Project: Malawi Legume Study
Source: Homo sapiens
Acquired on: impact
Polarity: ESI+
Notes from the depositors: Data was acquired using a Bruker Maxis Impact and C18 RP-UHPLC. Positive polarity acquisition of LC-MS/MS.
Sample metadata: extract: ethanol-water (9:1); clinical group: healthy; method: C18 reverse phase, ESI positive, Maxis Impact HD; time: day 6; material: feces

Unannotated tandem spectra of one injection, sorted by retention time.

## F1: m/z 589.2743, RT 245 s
140.0694|4, 177.0603|5, 180.1021|4, 248.9677|4, 251.0732|5, 261.3139|4, 283.0303|5, 329.1607|4, 343.1667|100, 344.1649|22, 346.1956|8, 401.1244|4, 411.2262|7, 432.9586|7, 459.6552|4, 464.2175|11, 465.2241|6, 467.2406|6, 491.8741|4, 529.2143|5, 587.2936|5

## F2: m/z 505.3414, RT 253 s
99.9840|6, 180.8891|7, 218.0870|6, 221.0229|7, 265.1237|9, 305.0315|6, 333.8954|9, 336.2078|8, 352.9327|7, 354.2465|8, 393.0923|6, 399.0545|11, 401.2621|7, 440.2415|12, 458.7679|6, 461.0828|8, 464.1448|8, 471.2648|9, 471.2928|7, 503.2358|9, 503.3161|9, 505.3355|100

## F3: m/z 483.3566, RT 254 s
99.9869|19, 112.0906|22, 117.0922|59, 135.1006|12, 146.0971|13, 162.1098|16, 175.1331|30, 198.9659|16, 233.1727|27, 255.0092|14, 314.1198|13, 338.9496|12, 342.3490|21, 355.2553|12, 402.3114|13, 404.0836|14, 435.5302|15, 450.3462|38, 451.3432|13, 464.1750|14, 468.3582|100, 479.2124|18

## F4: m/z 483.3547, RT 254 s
110.0693|17, 112.0914|17, 117.0924|73, 135.1236|18, 175.1324|100, 214.9196|17, 233.1771|30, 263.0416|16, 269.9610|20, 292.1489|20, 297.0614|16, 327.0561|22, 337.0960|19, 381.3114|16, 389.0795|16, 418.6855|18, 425.1752|18, 431.0016|22, 457.0130|18, 468.3573|88, 469.3521|36, 479.1841|20

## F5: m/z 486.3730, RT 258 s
83.0492|3, 112.0855|5, 123.0796|4, 124.0749|3, 175.1338|5, 183.1148|3, 209.1313|3, 239.1835|3, 250.0854|3, 250.9643|4, 383.2552|4, 432.3333|7, 432.9693|4, 439.1819|4, 450.3476|12, 451.3313|3, 451.3578|5, 466.2533|3, 468.3573|17, 469.3602|10, 484.2929|7, 486.3689|100

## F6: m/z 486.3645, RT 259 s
112.0857|4, 126.0508|4, 175.1290|5, 198.9063|4, 201.1290|4, 233.1732|6, 314.2842|4, 321.2669|4, 356.4319|5, 420.7461|3, 426.1960|4, 436.1542|3, 443.0368|4, 450.3495|18, 451.3517|11, 452.0527|4, 468.3607|21, 472.4160|4, 480.8665|3, 482.5824|3, 484.2304|4, 486.3660|100

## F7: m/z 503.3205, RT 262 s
99.9856|7, 117.0548|9, 117.0906|7, 147.0724|7, 168.9368|7, 175.1319|12, 189.0784|9, 212.0915|7, 219.1400|7, 274.1122|8, 285.0695|8, 289.2711|7, 346.2099|7, 360.2678|8, 362.9257|9, 424.0004|8, 443.3126|9, 447.3151|8, 464.2823|9, 466.7731|13, 500.2423|7, 503.3172|100

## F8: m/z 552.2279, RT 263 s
177.0090|7, 303.1219|9, 331.1508|10, 353.8334|9, 358.0448|9, 395.2298|33, 396.2234|11, 413.2379|41, 414.2324|10, 431.2521|27, 487.5451|9, 490.1034|7, 493.1770|17, 493.2056|19, 494.1863|8, 500.2615|8, 511.2100|21, 512.2014|12, 529.2193|100, 530.2123|29, 531.2027|30, 547.2267|15

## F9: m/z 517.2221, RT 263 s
142.9386|100, 145.1041|11, 146.9802|11, 162.1111|19, 163.1098|15, 175.0385|10, 175.1433|10, 177.0280|9, 208.9987|9, 219.0122|10, 219.0687|11, 297.2777|10, 317.9352|9, 397.1866|9, 420.2579|9, 424.0536|9, 432.0641|13, 447.8566|9, 447.9975|10, 461.2888|14, 514.3887|10, 517.2213|29

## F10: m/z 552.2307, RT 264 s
147.1170|7, 189.1640|11, 297.1440|7, 301.1621|6, 396.2245|11, 402.1949|7, 413.2400|50, 414.2434|6, 417.2808|6, 431.2481|13, 451.0800|7, 493.1992|14, 500.1590|6, 511.1277|6, 511.2096|23, 512.1954|17, 529.1331|9, 529.2165|100, 530.2164|18, 531.2216|8, 533.3844|7, 547.2462|11

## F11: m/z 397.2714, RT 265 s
111.0782|5, 135.1125|4, 156.9994|6, 161.0086|5, 165.0980|5, 194.9349|4, 212.8798|4, 246.0350|4, 259.0396|4, 278.3422|4, 307.8764|4, 336.1050|4, 338.2169|4, 350.0523|4, 357.2897|9, 358.2913|5, 364.9327|4, 367.3121|4, 372.0129|4, 381.2942|6, 395.2205|7, 397.2745|100

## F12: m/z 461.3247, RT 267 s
133.9837|7, 147.1153|7, 160.9236|8, 185.0386|7, 219.0244|8, 247.9194|8, 256.1625|17, 257.1522|11, 283.8134|7, 299.0255|7, 317.2087|9, 352.9735|8, 380.0422|11, 385.3317|10, 386.2027|7, 393.1723|8, 395.2643|9, 396.0108|9, 406.3199|7, 416.9751|11, 458.8140|13, 461.3220|100

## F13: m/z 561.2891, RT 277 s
124.0733|27, 141.0892|35, 142.9383|100, 144.0659|32, 161.1338|28, 175.1324|32, 177.0143|26, 178.0176|29, 215.1508|30, 312.1549|29, 399.0132|32, 475.2798|29, 482.2643|27, 483.3460|29, 485.2057|30, 492.0883|29, 501.2928|26, 507.2217|33, 513.1243|28, 515.9448|32, 541.3950|26, 561.2867|71

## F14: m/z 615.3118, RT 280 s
157.1054|9, 181.1082|12, 190.0867|11, 190.9513|9, 202.0840|22, 281.1034|11, 313.1540|70, 314.1544|28, 325.1525|57, 332.1412|10, 408.8391|11, 454.9873|10, 455.2698|12, 493.2137|10, 511.2023|21, 512.2019|10, 529.2121|28, 537.6751|10, 569.0258|17, 579.6552|12, 595.2708|10, 615.3125|100

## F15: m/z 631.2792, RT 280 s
160.9227|8, 197.1011|9, 200.0587|8, 222.0409|9, 251.1276|9, 254.0682|8, 301.1451|12, 329.1178|10, 338.1346|8, 347.1237|39, 365.0802|13, 365.1406|60, 366.1478|13, 394.1180|10, 399.1172|12, 400.1354|14, 424.2755|9, 473.2046|10, 508.2084|16, 509.2231|10, 575.0715|9, 631.2791|100

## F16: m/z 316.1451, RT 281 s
83.0832|6, 105.0337|14, 117.9964|6, 121.0898|8, 123.0800|8, 124.0759|15, 143.0117|6, 149.0576|46, 150.0228|8, 180.1034|100, 181.1007|11, 210.0317|6, 222.0485|11, 240.0544|27, 242.0691|6, 255.0774|7, 255.1614|7, 258.0597|6, 259.1816|10, 261.1895|9, 303.1673|24, 312.8917|8

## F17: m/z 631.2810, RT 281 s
189.1543|9, 236.0571|8, 240.0549|26, 242.0676|7, 331.1342|7, 347.0906|7, 347.1283|20, 348.1337|10, 357.2821|7, 365.1378|28, 366.1448|10, 370.1149|7, 370.2507|7, 378.1466|11, 506.2224|8, 509.2156|11, 547.0338|7, 556.0208|8, 557.8144|7, 589.1998|8, 612.6646|9, 631.2791|100

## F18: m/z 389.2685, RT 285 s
95.0573|32, 192.8844|21, 208.1436|21, 255.2174|18, 257.2009|40, 293.3266|21, 307.2469|20, 307.9934|17, 308.0921|25, 329.9515|18, 336.9066|18, 346.9120|21, 351.2388|19, 355.1090|18, 358.2274|18, 359.9418|19, 364.8934|18, 373.2793|23, 374.3152|88, 387.2320|27, 387.2955|19, 389.2656|100

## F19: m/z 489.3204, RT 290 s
138.0574|9, 154.9325|7, 161.1363|8, 178.0256|11, 180.1005|9, 185.0821|8, 190.9729|8, 255.1728|8, 260.0621|8, 292.2958|7, 303.1474|8, 359.2467|8, 377.0076|7, 409.1245|9, 413.3053|7, 427.3159|25, 430.3675|8, 459.9021|7, 471.3047|37, 472.3133|9, 486.1098|7, 489.3194|100

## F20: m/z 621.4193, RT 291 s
243.9407|6, 244.9268|4, 245.9368|9, 246.9199|6, 247.9335|4, 267.9414|5, 274.9305|6, 287.9502|10, 290.9274|4, 291.9364|5, 329.9617|4, 331.9474|9, 393.9734|11, 413.9771|7, 415.9740|5, 455.9930|6, 475.9902|7, 477.9897|5, 478.9921|4, 540.0067|24, 558.0152|7, 621.4233|100

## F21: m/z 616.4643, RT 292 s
117.0895|45, 175.1339|72, 212.9155|69, 243.9387|66, 247.9325|79, 267.9453|51, 285.9475|60, 289.9463|54, 290.9305|42, 332.9425|50, 351.9654|85, 373.9698|51, 377.9705|44, 386.9774|39, 391.9747|48, 393.9662|52, 413.9798|55, 415.9760|58, 446.7755|40, 599.4396|44, 600.4330|46, 616.4719|100

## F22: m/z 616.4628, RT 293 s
96.0891|32, 117.0871|39, 243.9325|33, 245.9387|100, 247.9320|91, 250.9384|52, 267.9394|46, 290.9302|36, 291.2166|40, 310.9342|38, 329.9624|35, 331.9531|55, 333.9435|33, 412.0982|31, 413.9834|52, 415.9790|37, 476.0019|43, 477.9889|38, 538.7677|35, 540.0082|61, 555.2361|39, 616.4587|94

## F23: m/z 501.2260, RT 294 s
99.0435|7, 132.0995|7, 132.9300|6, 142.9387|100, 144.9280|7, 160.9542|13, 180.0981|8, 221.9790|8, 222.8655|6, 225.0580|7, 245.1194|9, 262.9756|7, 282.9046|9, 284.1669|7, 301.0872|7, 324.7899|7, 362.8157|7, 363.9414|7, 431.0403|8, 471.6561|8, 478.1251|8, 501.2263|25

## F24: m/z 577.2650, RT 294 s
154.9340|11, 186.1016|8, 236.8641|8, 297.1367|12, 337.1048|12, 368.8709|9, 414.2621|8, 415.2538|24, 416.2615|16, 433.2599|25, 495.2092|25, 496.2305|9, 508.9927|9, 513.1830|13, 513.2243|100, 514.2211|33, 515.2302|9, 524.0096|8, 531.2267|24, 532.2397|16, 537.2438|8, 541.4773|8

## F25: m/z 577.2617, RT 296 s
95.0917|9, 211.0683|7, 257.9647|11, 300.8073|9, 333.1401|9, 338.2091|8, 397.2395|22, 409.1610|10, 415.2559|30, 416.2566|20, 433.2594|15, 438.2701|9, 495.1528|8, 495.2082|29, 502.8117|8, 513.1390|10, 513.2216|100, 514.2291|35, 515.2250|16, 524.6416|9, 531.2333|32, 554.2419|9

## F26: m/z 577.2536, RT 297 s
175.1585|9, 208.9561|6, 251.0604|6, 281.0023|7, 331.0581|7, 349.0627|8, 397.2372|12, 406.4172|7, 415.2520|42, 416.2488|7, 430.8968|8, 433.2522|9, 451.2797|8, 495.2033|11, 496.2031|12, 513.2204|100, 514.2209|33, 531.2320|43, 532.2526|6, 533.9695|6, 536.2300|8, 549.2497|7

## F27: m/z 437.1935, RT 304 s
140.9998|4, 156.0791|4, 163.0758|4, 220.9105|4, 240.2298|4, 249.1049|4, 259.9360|5, 311.0212|4, 312.7800|4, 344.0352|5, 354.9409|4, 358.9683|3, 386.0248|5, 388.7749|4, 391.9705|4, 392.2626|4, 401.2632|4, 401.9917|5, 414.9595|4, 417.0305|4, 435.2464|9, 437.1943|100

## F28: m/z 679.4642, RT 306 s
135.0719|7, 136.9212|8, 273.1370|9, 298.2676|8, 337.2159|8, 343.0608|10, 411.0356|10, 442.1883|8, 500.2761|9, 515.2367|8, 532.1443|9, 570.9890|13, 574.1165|8, 576.5715|10, 588.4833|8, 592.9821|8, 609.0574|8, 610.2709|8, 612.4932|8, 630.4055|8, 651.5213|8, 679.4633|100

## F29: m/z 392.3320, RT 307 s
83.0596|8, 85.0293|12, 95.0616|38, 97.0644|8, 111.1064|6, 112.0858|46, 235.0983|7, 246.1993|6, 294.0892|12, 301.2519|11, 304.0908|11, 322.9535|7, 350.0258|10, 366.6648|8, 369.0775|7, 369.1518|6, 371.1607|6, 376.2699|8, 376.3336|100, 377.3399|12, 390.2751|12, 392.3262|22

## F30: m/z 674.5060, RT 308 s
116.9172|21, 117.0655|19, 117.0881|37, 126.0638|25, 132.0795|19, 191.0149|23, 193.1432|21, 255.1551|20, 281.0478|26, 336.0016|20, 345.9744|22, 357.9326|20, 403.2140|24, 425.2859|31, 425.5114|40, 447.8960|22, 505.8583|22, 538.5345|21, 634.0334|29, 657.4412|27, 657.4887|23, 674.5100|100
